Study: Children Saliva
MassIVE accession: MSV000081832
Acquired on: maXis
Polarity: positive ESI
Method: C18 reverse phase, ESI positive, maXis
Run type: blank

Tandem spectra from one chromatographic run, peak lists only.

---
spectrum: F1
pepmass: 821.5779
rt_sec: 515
mz_values: [147.1211,179.0036,184.0758,231.0144,239.0128,251.0149,254.9674,256.9774,268.9759,296.9581,298.9721,299.9664,300.9739,315.3078,330.9500,339.0923,369.0491,401.0304,533.4005,569.2272,677.4786,737.4667,760.5679,761.5819,781.4478,784.6455,789.8573,802.6642,803.5715,804.5691,805.5728,806.5784,807.5920,818.6395,819.5342,819.9293]
intensity_values: [0.142,0.153,0.156,0.093,0.189,0.092,0.138,0.089,0.091,0.100,0.210,0.099,0.151,0.168,0.093,0.093,0.104,0.091,0.139,0.100,0.126,0.168,0.212,0.109,0.092,0.115,0.093,0.103,0.918,1.000,0.579,0.146,0.090,0.143,0.391,0.109]

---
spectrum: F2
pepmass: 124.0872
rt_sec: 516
mz_values: [105.9547,124.0873]
intensity_values: [0.035,1.000]

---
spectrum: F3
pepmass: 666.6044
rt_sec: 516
mz_values: [104.9813,117.0871,119.0001,121.0156,137.0084,138.0084,153.0052,154.0035,155.0003,155.0191,157.0308,171.0138,194.0383,221.1066,250.2435,292.3007,355.0761,359.0201,372.2871,372.9479,373.3017,374.2979,389.2885,391.3047,392.3055,393.3086,407.3018,414.3179,415.2520,567.2729,629.5101,643.5203,643.5875,644.5901,645.5924,646.6027]
intensity_values: [0.031,0.024,0.024,0.268,0.136,0.048,0.138,0.046,0.023,0.087,0.026,0.212,0.026,0.023,0.023,0.021,0.024,0.024,0.024,0.024,0.056,0.026,0.035,0.442,0.120,0.051,0.024,0.053,0.022,0.024,0.028,0.029,1.000,0.512,0.069,0.027]

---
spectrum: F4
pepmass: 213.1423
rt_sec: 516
mz_values: [97.0976,114.0894,135.0815,153.0239,179.0977,189.0071,195.1337,213.1451]
intensity_values: [0.135,0.124,0.098,0.032,0.106,0.110,0.234,1.000]

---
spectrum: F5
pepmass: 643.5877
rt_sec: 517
mz_values: [121.0147,137.0079,138.0055,139.0185,153.0034,153.9980,156.0212,171.0139,172.0136,179.0049,180.9814,183.0116,194.9944,197.0095,200.0080,213.0038,267.1126,341.2851,373.2997,374.2939,389.2910,390.2840,391.3050,392.3087,393.2975,407.3011,409.3054,414.3244,415.3182,601.4882,602.4906,603.5004,621.4928,622.5082,625.5781,643.5862]
intensity_values: [0.190,0.172,0.017,0.021,0.083,0.021,0.017,0.210,0.021,0.054,0.024,0.052,0.020,0.025,0.017,0.019,0.027,0.017,0.059,0.024,0.018,0.030,0.304,0.083,0.021,0.052,0.019,0.025,0.019,0.118,0.071,0.022,0.059,0.034,0.039,1.000]

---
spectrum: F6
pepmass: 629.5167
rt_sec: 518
mz_values: [97.1000,123.1154,143.1293,164.9844,178.9616,179.0020,179.0571,180.0023,180.9816,194.9949,195.0725,195.1755,197.0087,198.0150,198.9879,206.0091,209.0097,210.9940,213.0077,214.9901,229.0009,230.0051,235.0664,236.0260,249.0869,250.0801,261.0980,265.0874,267.0899,270.0198,281.1056,283.0802,284.0886,485.1363,613.4456,629.5159]
intensity_values: [0.052,0.025,0.021,0.129,0.019,0.336,0.021,0.060,0.044,0.177,0.023,0.023,0.095,0.027,0.037,0.023,0.026,0.075,0.083,0.035,0.113,0.033,0.023,0.026,0.026,0.026,0.028,0.020,0.035,0.021,0.074,0.050,0.020,0.020,0.073,1.000]

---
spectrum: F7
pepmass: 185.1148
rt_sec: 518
mz_values: [112.0734,143.9564,163.9855,168.1057,185.1161]
intensity_values: [0.074,0.069,0.061,0.079,1.000]

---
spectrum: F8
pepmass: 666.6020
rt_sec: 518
mz_values: [121.0129,121.0378,122.0120,137.0102,152.9998,155.0204,171.0149,172.0121,194.0369,249.0995,373.2952,374.2941,391.3063,392.3055,393.3083,407.3026,429.0860,626.5911,629.5195,635.8884,643.5860,644.5897,645.5855,646.5962,647.6498,666.6062]
intensity_values: [0.074,0.025,0.034,0.113,0.060,0.020,0.092,0.053,0.033,0.023,0.061,0.044,0.160,0.048,0.022,0.034,0.026,0.025,0.031,0.021,1.000,0.339,0.140,0.021,0.038,0.039]

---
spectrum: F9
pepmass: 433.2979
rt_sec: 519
mz_values: [164.9877,167.1514,178.0302,179.0004,179.9976,180.9815,182.9744,194.9965,195.9940,196.9744,197.0135,198.0085,199.0141,211.9936,213.0060,214.0080,214.9891,215.9860,216.9796,228.9990,230.0062,232.9949,236.0187,247.0094,254.9996,266.0732,267.1109,267.1718,268.0886,282.1078,283.0869,350.2057,357.3442,408.3026,415.2568,433.2966]
intensity_values: [0.171,0.021,0.024,0.189,0.027,0.103,0.023,0.153,0.064,0.044,0.056,0.072,0.033,0.047,0.109,0.058,0.052,0.082,0.032,0.099,0.036,0.033,0.037,0.066,0.023,0.022,0.030,0.027,0.039,0.033,0.026,0.022,0.028,0.048,0.022,1.000]

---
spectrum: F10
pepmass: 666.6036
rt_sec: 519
mz_values: [121.0127,137.0080,138.0099,153.0049,171.0143,194.9987,278.2946,373.2939,389.3049,391.3039,392.3139,414.3205,429.0773,625.5717,626.5748,643.5870,644.5897,645.5880,646.5878,663.4598]
intensity_values: [0.077,0.064,0.025,0.047,0.178,0.030,0.021,0.082,0.020,0.261,0.080,0.038,0.024,0.036,0.042,1.000,0.616,0.197,0.070,0.021]

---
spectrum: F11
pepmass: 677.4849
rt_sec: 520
mz_values: [97.1063,222.9323,226.9519,239.0052,240.0016,241.0008,252.9820,253.0226,253.9778,254.9984,256.0000,257.0152,257.9801,266.9667,268.9799,269.0148,270.9900,272.0034,272.9905,323.0998,339.0881,341.0715,341.1102,342.1047,353.1182,423.1794,424.8692,509.2985,525.3012,591.3760,593.3867,607.3979,661.4338,675.4387,675.5123,677.4867]
intensity_values: [0.135,0.101,0.135,0.993,0.175,0.188,0.244,0.254,0.139,0.237,0.135,0.203,0.112,0.102,0.168,0.399,0.474,0.232,0.131,0.121,0.196,0.157,0.333,0.150,0.106,0.119,0.096,0.105,0.095,0.216,0.108,0.093,0.105,0.119,0.304,1.000]

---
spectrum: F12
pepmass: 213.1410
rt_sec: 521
mz_values: [83.0842,101.0152,155.0717,179.0971,187.0300,195.0971,195.1324,213.1408]
intensity_values: [0.117,0.081,0.019,0.060,0.067,0.082,0.154,1.000]

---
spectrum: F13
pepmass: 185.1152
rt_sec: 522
mz_values: [143.9582,161.9684,185.1139]
intensity_values: [0.248,0.076,1.000]

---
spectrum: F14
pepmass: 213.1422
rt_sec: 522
mz_values: [113.0106,113.0908,121.0281,129.0477,145.0446,177.0845,185.1390,197.1097,199.1040,213.1423]
intensity_values: [0.104,0.064,0.131,0.058,0.100,0.081,0.122,0.074,0.086,1.000]

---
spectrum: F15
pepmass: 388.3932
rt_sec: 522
mz_values: [213.0103,221.1138,223.0709,225.0426,260.2296,284.2887,297.0781,299.0622,327.1578,331.2107,356.0690,386.2537,386.3472,388.3932]
intensity_values: [0.044,0.047,0.033,0.034,0.040,0.033,0.030,0.038,0.027,0.048,0.035,0.021,0.034,1.000]

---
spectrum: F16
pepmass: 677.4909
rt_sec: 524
mz_values: [188.9859,189.1615,224.9708,236.9897,238.9712,239.0048,240.0036,241.0016,252.2385,252.9867,253.0245,254.9606,255.0006,256.0022,257.0133,268.9769,269.0125,270.9908,271.0284,271.9946,272.9881,277.9938,323.1017,339.0545,339.0938,341.0956,355.1234,364.1436,380.1142,425.1994,509.2958,524.2698,593.3835,659.4706,674.4695,675.5143]
intensity_values: [0.109,0.101,0.125,0.220,0.106,1.000,0.366,0.131,0.108,0.117,0.205,0.109,0.807,0.229,0.336,0.198,0.155,0.489,0.134,0.170,0.342,0.096,0.276,0.124,0.391,0.212,0.099,0.106,0.118,0.159,0.264,0.101,0.202,0.111,0.109,0.263]

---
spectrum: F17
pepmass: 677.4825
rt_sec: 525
mz_values: [113.0604,204.1500,238.9632,239.0022,239.9662,240.0064,240.9982,252.9867,253.0206,253.9902,254.9976,255.9970,257.0169,257.9831,264.2764,269.9803,270.9954,271.0302,280.0287,323.0984,339.0972,340.0935,341.1089,353.1130,354.1222,425.2082,491.2820,507.2790,509.3018,592.4091,593.3887,594.3903,674.5366,675.4321,675.4988,677.4880]
intensity_values: [0.137,0.143,0.243,1.000,0.103,0.198,0.250,0.166,0.354,0.122,0.750,0.226,0.368,0.104,0.120,0.149,0.254,0.257,0.166,0.219,0.216,0.172,0.202,0.135,0.113,0.136,0.123,0.144,0.114,0.107,0.129,0.116,0.153,0.147,0.459,0.879]

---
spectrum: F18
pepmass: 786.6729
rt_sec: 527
mz_values: [129.1114,147.1185,148.1249,179.0020,180.0014,181.0005,194.9949,196.9763,197.0110,210.9900,213.0092,214.9843,229.0003,230.0005,238.9708,239.0021,281.1040,423.1950,449.2941,451.2928,509.2916,529.3620,533.3865,534.3926,535.3911,696.3245,697.3604,767.4258,767.6285,768.4380,768.6252,768.6677,783.4543,783.4899,783.6619,784.6529]
intensity_values: [0.132,0.175,0.136,0.789,0.134,0.145,0.549,0.184,0.238,0.189,0.246,0.422,0.594,0.240,0.140,0.160,0.350,0.134,0.379,0.120,0.140,0.139,1.000,0.282,0.147,0.120,0.183,0.381,0.195,0.287,0.281,0.139,0.233,0.211,0.858,0.725]

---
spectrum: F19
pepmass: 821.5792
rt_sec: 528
mz_values: [99.0778,99.1188,117.0812,147.1195,203.0592,239.0031,239.9622,256.9876,275.9974,281.0570,297.2907,298.9700,304.2314,312.9493,312.9951,339.0526,401.0385,433.2934,485.1569,724.3981,737.4588,738.4628,760.5646,765.4243,781.4554,782.4656,799.6220,803.5723,804.5720,805.5770,806.5708,817.5428,818.5281,818.5775,819.5328,819.7374]
intensity_values: [0.088,0.106,0.085,0.210,0.083,0.136,0.097,0.097,0.094,0.088,0.097,0.418,0.091,0.111,0.117,0.091,0.161,0.085,0.111,0.084,0.198,0.113,0.125,0.104,0.134,0.197,0.084,0.921,1.000,0.215,0.201,0.151,0.099,0.140,0.562,0.107]

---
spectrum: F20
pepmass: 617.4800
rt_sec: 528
mz_values: [125.1311,153.0611,179.0005,192.9790,194.9955,197.0112,197.9834,211.9841,213.0052,228.9999,229.9998,230.9717,230.9957,247.0110,255.0187,263.1006,281.0987,283.1060,298.0987,298.2279,343.1621,355.0769,365.1995,367.1967,432.2721,449.2975,491.2755,533.3933,534.4186,557.9765,599.4417,601.4454,615.4092,615.4685,615.5213,615.5687]
intensity_values: [0.147,0.276,0.672,0.144,0.364,0.518,0.125,0.170,0.333,1.000,0.146,0.178,0.223,0.184,0.132,0.175,0.266,0.197,0.154,0.154,0.134,0.154,0.760,0.142,0.161,0.238,0.147,0.810,0.254,0.146,0.132,0.214,0.123,0.562,0.425,0.323]

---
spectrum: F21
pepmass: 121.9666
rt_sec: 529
mz_values: [103.9570,103.9916,104.9563,108.0651,121.9667]
intensity_values: [0.099,0.023,0.005,0.029,1.000]

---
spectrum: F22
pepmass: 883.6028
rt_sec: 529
mz_values: [101.0826,129.1084,178.9989,180.9762,205.0969,213.0098,239.0100,240.9986,248.2095,256.9674,263.0905,281.2504,307.2162,323.0966,340.0987,358.9340,370.0371,433.2986,434.2977,435.3011,474.3322,496.2749,577.3981,578.3960,579.4016,593.5050,659.4797,722.4837,737.4471,843.9752,863.5226,864.5461,865.5132,865.6410,880.5920,881.6808]
intensity_values: [0.148,0.153,0.222,0.111,0.115,0.115,0.138,0.135,0.133,0.124,0.145,0.135,0.142,0.137,0.127,0.217,0.115,1.000,0.828,0.323,0.183,0.165,0.348,0.275,0.340,0.147,0.124,0.225,0.133,0.147,0.194,0.304,0.290,0.148,0.149,0.216]

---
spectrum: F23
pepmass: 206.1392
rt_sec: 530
mz_values: [149.0926,152.1075,159.0807,165.1024,206.1367]
intensity_values: [0.107,0.172,0.192,0.123,1.000]

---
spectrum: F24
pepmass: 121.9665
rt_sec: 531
mz_values: [103.9568,121.9660]
intensity_values: [0.154,1.000]

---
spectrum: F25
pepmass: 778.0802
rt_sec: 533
mz_values: [129.1073,147.1189,234.9687,239.0034,240.0094,241.0072,252.9825,254.9708,323.1075,423.1884,425.2004,426.2095,428.2104,491.2870,493.2729,493.3891,495.2580,509.2967,510.2992,511.2923,521.4250,561.9793,601.4865,675.4712,693.9878,695.0231,695.3488,695.9979,736.0405,759.5473,765.4363,765.4932,766.4440,774.6303,775.5432,778.0837]
intensity_values: [0.096,0.125,0.130,0.270,0.088,0.111,0.282,0.118,0.091,0.127,0.166,0.098,0.095,0.094,0.125,0.098,0.095,0.188,0.185,0.105,0.088,0.142,0.100,0.113,1.000,0.160,0.405,0.112,0.144,0.107,0.503,0.098,0.130,0.149,0.139,0.239]

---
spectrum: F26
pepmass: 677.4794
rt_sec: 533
mz_values: [117.0930,163.1459,238.9692,239.0048,239.1186,239.9642,240.0099,241.0002,252.9879,253.0173,254.2765,254.9971,255.9939,256.0167,257.0134,264.2629,268.9774,269.0204,270.0117,270.9938,271.0381,290.9955,321.2452,323.0930,325.1022,339.0973,340.0948,341.1051,342.0981,423.1930,439.2233,593.3876,607.4058,675.4515,675.5067,677.4814]
intensity_values: [0.139,0.126,0.129,0.945,0.152,0.152,0.404,0.144,0.190,0.285,0.129,0.833,0.150,0.188,0.266,0.132,0.194,0.158,0.170,0.282,0.170,0.132,0.184,0.164,0.144,0.320,0.211,0.360,0.260,0.221,0.165,0.242,0.372,0.247,0.593,1.000]

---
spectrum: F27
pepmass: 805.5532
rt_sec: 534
mz_values: [194.9943,252.9816,283.0828,284.9510,285.9533,286.9542,298.9694,299.9729,300.9493,300.9772,302.9615,314.9636,330.9610,369.0512,387.0601,471.1605,472.1432,473.1455,533.4172,534.3879,537.3850,553.2330,570.2687,621.3279,640.3366,737.4585,738.4619,746.6069,785.6336,786.6443,801.5641,802.6042,802.6461,802.6679,803.6085,805.5540]
intensity_values: [0.103,0.121,0.086,0.451,0.084,0.179,0.232,0.180,0.129,0.118,0.127,0.117,0.103,0.164,0.123,0.161,0.091,0.095,0.171,0.089,0.097,0.087,0.088,0.085,0.131,0.091,0.144,0.128,0.115,0.086,0.109,0.086,0.113,0.122,0.179,1.000]

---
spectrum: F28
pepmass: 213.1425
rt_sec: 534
mz_values: [79.0535,145.0441,170.1853,195.1315,213.1418]
intensity_values: [0.063,0.046,0.049,0.060,1.000]

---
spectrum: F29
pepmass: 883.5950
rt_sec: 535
mz_values: [125.0688,145.1063,179.0009,185.1365,197.0096,224.9856,229.0060,236.9888,238.9740,239.0029,253.0206,281.1017,299.2622,301.0885,344.9238,349.2161,433.2958,434.3031,435.2926,477.2748,509.2949,563.2962,566.5515,577.3987,578.3920,579.3990,636.3797,721.4857,722.4796,755.4892,863.5161,864.5495,865.5248,866.5355,881.8489,883.5903]
intensity_values: [0.090,0.092,0.120,0.099,0.150,0.100,0.156,0.152,0.189,0.216,0.116,0.118,0.095,0.093,0.099,0.089,1.000,0.551,0.288,0.093,0.107,0.100,0.090,0.333,0.154,0.192,0.144,0.195,0.113,0.091,0.103,0.204,0.117,0.199,0.117,0.291]

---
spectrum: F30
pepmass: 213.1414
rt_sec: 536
mz_values: [154.1646,172.0985,195.9959,197.1532,199.9944,213.1426]
intensity_values: [0.083,0.087,0.046,0.062,0.053,1.000]
